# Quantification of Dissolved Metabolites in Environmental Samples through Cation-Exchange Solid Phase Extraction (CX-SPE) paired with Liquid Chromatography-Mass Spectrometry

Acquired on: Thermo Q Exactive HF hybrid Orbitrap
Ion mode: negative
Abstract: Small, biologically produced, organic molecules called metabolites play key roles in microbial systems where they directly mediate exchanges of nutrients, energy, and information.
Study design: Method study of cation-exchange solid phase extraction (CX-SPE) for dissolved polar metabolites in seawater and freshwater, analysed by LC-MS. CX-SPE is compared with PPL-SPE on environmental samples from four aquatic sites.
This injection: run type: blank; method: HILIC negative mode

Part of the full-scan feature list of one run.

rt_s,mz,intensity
28,154.061,4.3e4
29,99.019,2.3e5
29,94.004,5.2e4
29,170.046,4.4e4
30,100.960,5.2e4
31,167.053,1.2e5
31,215.010,5.4e4
32,96.976,3.0e5
33,129.030,4.4e4
34,156.066,7.4e4
35,170.082,4.6e4
36,224.013,1.2e5
38,91.021,1.5e5
38,312.012,6.8e4
38,152.035,4.3e4
39,61.116,1.5e5
39,227.258,5.3e4
39,182.047,5.0e4
41,96.976,3.3e5
42,337.331,7.8e4
42,281.249,4.9e4
43,66.009,2.7e5
43,123.067,2.1e5
43,116.934,1.6e5
43,108.019,1.5e5
43,109.051,1.2e5
43,84.019,1.0e5
43,187.081,5.2e4
43,260.130,4.9e4
43,241.121,4.4e4
44,93.008,2.3e5
44,134.071,1.7e5
44,119.024,1.4e5
44,185.083,1.3e5
44,202.073,1.2e5
44,191.094,1.1e5
44,227.105,9.6e4
44,204.089,9.4e4
44,199.073,8.6e4
44,212.016,6.5e4
44,218.105,6.1e4
44,193.073,5.9e4
44,121.059,5.6e4
44,178.073,5.1e4
44,164.065,5.0e4
44,123.901,8.7e4
44,215.094,5.6e4
44,252.100,5.4e4
44,147.019,5.1e4
44,326.188,4.4e4
44,207.050,4.2e4
46,272.019,1.6e5
46,61.017,5.2e4
46,379.139,4.3e4
47,154.087,1.4e5
47,339.905,6.2e4
47,126.904,5.0e4
47,226.010,4.7e4
48,421.170,4.6e4
49,184.109,6.9e4
49,227.244,5.7e4
49,312.172,4.5e4
49,386.183,4.4e4
51,227.058,5.9e4
52,178.062,5.3e4
52,222.970,4.1e4
53,122.035,2.8e5
53,162.078,2.0e5
53,161.083,1.7e5
53,167.053,1.7e5
53,147.030,7.6e4
53,129.055,6.8e4
53,137.071,6.1e4
53,131.044,4.8e4
53,242.105,4.7e4
53,134.054,4.5e4
54,90.009,1.9e5
54,212.130,6.9e4
54,140.071,6.5e4
55,96.976,3.6e5
55,239.113,4.6e4
55,178.073,4.3e4
58,66.017,4.6e4
58,170.101,4.5e4
59,93.008,2.0e5
59,61.116,1.4e5
59,89.013,1.4e5
59,225.089,1.2e5
59,156.056,1.1e5
59,185.045,6.5e4
59,227.234,5.6e4
59,121.059,5.5e4
59,172.051,5.3e4
59,129.045,4.3e4
59,147.056,4.2e4
67,61.001,3.6e5
67,210.932,4.1e4
69,90.009,3.2e5
69,89.013,2.2e5
69,189.078,1.9e5
69,156.056,1.2e5
69,158.072,9.6e4
69,115.029,9.0e4
69,95.060,7.3e4
69,243.100,7.1e4
69,252.101,6.3e4
69,199.062,6.3e4
69,148.070,5.4e4
69,240.101,5.3e4
69,205.073,5.1e4
69,214.109,4.6e4
69,175.098,4.6e4
69,180.077,4.5e4
69,215.105,4.4e4
69,178.062,4.2e4
69,217.084,4.1e4
74,208.934,7.3e4
74,420.171,4.8e4
74,119.048,4.2e4
75,196.064,1.4e5
75,212.015,5.0e4
76,122.035,2.5e5
76,112.051,4.3e4
76,131.061,4.3e4
77,61.116,1.6e5
78,227.222,5.4e4
79,265.148,9.6e4
79,311.169,2.0e5
79,297.153,1.5e5
80,285.208,1.7e5
80,250.145,7.9e4
80,379.068,6.4e4
82,66.009,3.0e5
82,65.997,2.3e5
82,99.019,2.0e5
82,108.019,1.8e5
82,76.987,1.2e5
82,115.050,4.4e4
83,334.182,1.3e5
83,298.130,1.1e5
83,113.035,1.0e5
83,251.097,5.8e4
83,226.072,4.4e4
84,203.104,6.4e4
85,239.129,1.6e5
85,69.008,1.5e5
85,283.135,1.2e5
85,109.051,1.1e5
85,252.088,7.0e4
85,189.089,7.0e4
85,421.112,6.3e4
85,137.046,5.5e4
85,212.979,5.5e4
85,76.003,5.2e4
85,265.158,5.2e4
85,248.080,4.0e4
86,281.119,2.2e5
86,210.077,2.1e5
86,236.097,1.9e5
86,241.145,1.6e5
86,195.139,1.2e5
86,255.070,1.0e5
86,221.155,9.6e4
86,168.989,9.5e4
86,207.139,9.0e4
86,132.867,8.2e4
86,298.073,7.5e4
86,169.061,7.4e4
86,309.171,6.7e4
86,236.105,6.6e4
86,143.071,5.3e4
86,241.072,5.0e4
86,247.061,4.8e4
86,329.141,4.5e4
86,341.141,4.4e4
86,166.014,4.2e4
86,307.065,4.1e4
86,207.050,4.0e4
87,210.041,3.6e5
87,197.154,1.9e5
87,219.139,1.9e5
87,269.140,1.4e5
87,227.990,1.4e5
87,241.181,1.1e5
87,325.145,9.0e4
87,299.129,8.6e4
87,281.082,7.9e4
87,193.087,7.9e4
87,233.155,7.4e4
87,115.039,7.4e4
87,295.098,7.0e4
87,307.135,4.7e4
87,325.110,4.4e4
87,257.155,4.0e4
88,211.170,6.2e4
88,277.124,5.8e4
88,273.077,4.1e4
89,211.036,1.7e5
90,224.093,1.8e5
90,237.092,1.7e5
90,241.054,1.2e5
90,227.166,1.2e5
90,61.027,8.4e4
90,317.140,7.9e4
90,261.150,7.0e4
90,229.145,6.9e4
90,267.161,5.7e4
90,282.122,4.7e4
91,177.078,3.6e5
91,175.062,3.5e5
91,172.062,3.4e5
91,146.072,3.2e5
91,107.024,3.2e5
91,96.056,3.1e5
91,135.067,3.0e5
91,149.046,3.0e5
91,108.056,2.8e5
91,162.067,2.8e5
91,198.078,2.8e5
91,209.154,2.8e5
91,123.067,2.7e5
91,93.008,2.5e5
91,173.083,2.5e5
91,189.078,2.5e5
91,134.071,2.5e5
91,162.078,2.4e5
91,278.119,2.4e5
91,161.083,2.4e5
91,67.029,2.3e5
91,121.040,2.2e5
91,202.073,2.2e5
91,89.013,2.1e5
91,161.046,2.0e5
91,160.062,1.9e5
91,216.089,1.9e5
91,174.078,1.9e5
91,200.094,1.8e5
91,158.046,1.8e5
91,119.061,1.7e5
91,184.062,1.7e5
91,148.062,1.7e5
91,146.035,1.6e5
91,135.056,1.5e5
91,158.072,1.5e5
91,142.040,1.4e5
91,119.024,1.4e5
91,156.056,1.4e5
91,267.103,1.4e5
91,201.078,1.4e5
91,183.067,1.4e5
91,133.040,1.4e5
91,149.979,1.1e5
91,257.118,1.1e5
91,239.107,1.1e5
91,229.123,1.0e5
91,315.034,9.0e4
91,297.114,8.8e4
91,279.123,8.8e4
91,293.119,8.1e4
91,207.066,7.7e4
92,197.020,3.0e5
92,183.138,2.3e5
92,279.034,1.9e5
92,243.102,1.4e5
92,226.108,1.4e5
92,235.113,1.1e5
92,313.145,9.1e4
92,273.114,8.3e4
92,251.107,7.5e4
93,209.097,1.6e5
93,194.046,1.2e5
93,175.088,1.0e5
93,129.055,6.5e4
94,87.008,2.1e5
94,308.027,2.4e5
94,63.961,1.7e5
95,199.134,3.5e5
95,162.019,3.2e5
95,336.328,3.0e5
95,173.118,2.3e5
95,191.107,2.0e5
95,201.149,1.9e5
95,239.140,1.7e5
95,64.969,1.3e5
96,61.116,2.9e5
96,116.934,2.4e5
96,148.952,2.3e5
96,250.037,2.3e5
96,165.055,2.2e5
96,325.185,2.0e5
97,100.985,3.0e5
97,283.629,2.9e5
97,169.123,2.6e5
97,91.980,2.1e5
98,92.049,2.7e5
98,211.067,2.7e5
98,135.035,2.6e5
98,159.102,2.2e5
98,122.967,2.1e5
98,146.097,1.9e5
98,235.122,1.6e5
98,381.204,1.4e5
99,227.002,2.9e5
99,238.109,2.5e5
99,167.053,2.0e5
99,114.019,1.7e5
99,61.036,1.4e5
99,339.200,1.2e5
100,61.027,1.2e5
100,119.024,9.5e4
100,88.039,7.4e4
101,175.062,2.6e5
101,177.078,2.6e5
101,138.066,2.6e5
101,144.056,2.5e5
101,116.024,2.2e5
101,108.019,2.2e5
101,67.029,2.2e5
101,137.940,2.1e5
101,134.071,1.9e5
101,181.025,1.5e5
101,74.024,1.4e5
101,84.008,1.3e5
101,84.019,1.3e5
101,174.078,1.3e5
101,146.024,1.1e5
102,179.034,1.8e5
102,149.046,1.8e5
102,190.073,1.8e5
102,200.094,1.4e5
102,158.071,1.2e5
103,214.145,2.1e5
103,265.148,9.6e4
104,227.071,3.0e5
104,189.078,2.1e5
104,123.067,2.0e5
104,156.996,1.9e5
104,162.078,1.7e5
104,161.083,1.4e5
104,202.074,1.3e5
104,206.163,1.0e5
104,147.040,9.5e4
104,197.118,8.3e4
104,184.109,7.7e4
104,84.027,5.5e4
104,134.864,5.2e4
105,155.107,3.2e5
105,168.102,2.7e5
105,231.992,2.6e5
105,166.014,2.4e5
105,108.056,2.2e5
105,104.024,1.8e5
105,199.097,1.3e5
105,132.867,1.1e5
105,207.066,1.1e5
105,251.072,1.0e5
105,227.057,9.2e4
105,136.991,5.7e4
105,172.957,2.7e5
105,201.113,2.5e5
105,215.002,2.5e5
105,205.087,2.1e5
105,165.019,2.0e5
105,167.107,1.3e5
105,193.087,1.1e5
105,189.113,8.3e4
105,149.107,7.1e4
105,185.154,5.5e4
105,204.030,5.3e4
106,112.998,1.5e5
106,239.035,1.3e5
106,153.091,1.1e5
106,151.039,9.6e4
106,161.060,5.2e4
107,208.043,4.2e4
108,217.017,2.8e5
108,145.086,2.3e5
108,225.023,1.3e5
108,180.030,1.1e5
108,182.991,8.3e4
108,284.143,4.1e4
109,211.007,1.2e5
110,122.035,2.6e5
110,118.029,1.8e5
110,213.113,6.4e4
110,262.076,4.5e4
110,146.060,4.4e4
110,190.050,4.0e4
111,170.028,1.1e5
111,145.123,1.1e5
111,200.129,1.1e5
111,225.077,5.1e4
112,207.012,2.2e5
112,107.049,9.3e4
112,165.030,8.9e4
112,151.076,7.1e4
113,61.001,3.2e5
113,185.064,2.2e5
113,227.002,2.0e5
113,152.035,1.6e5
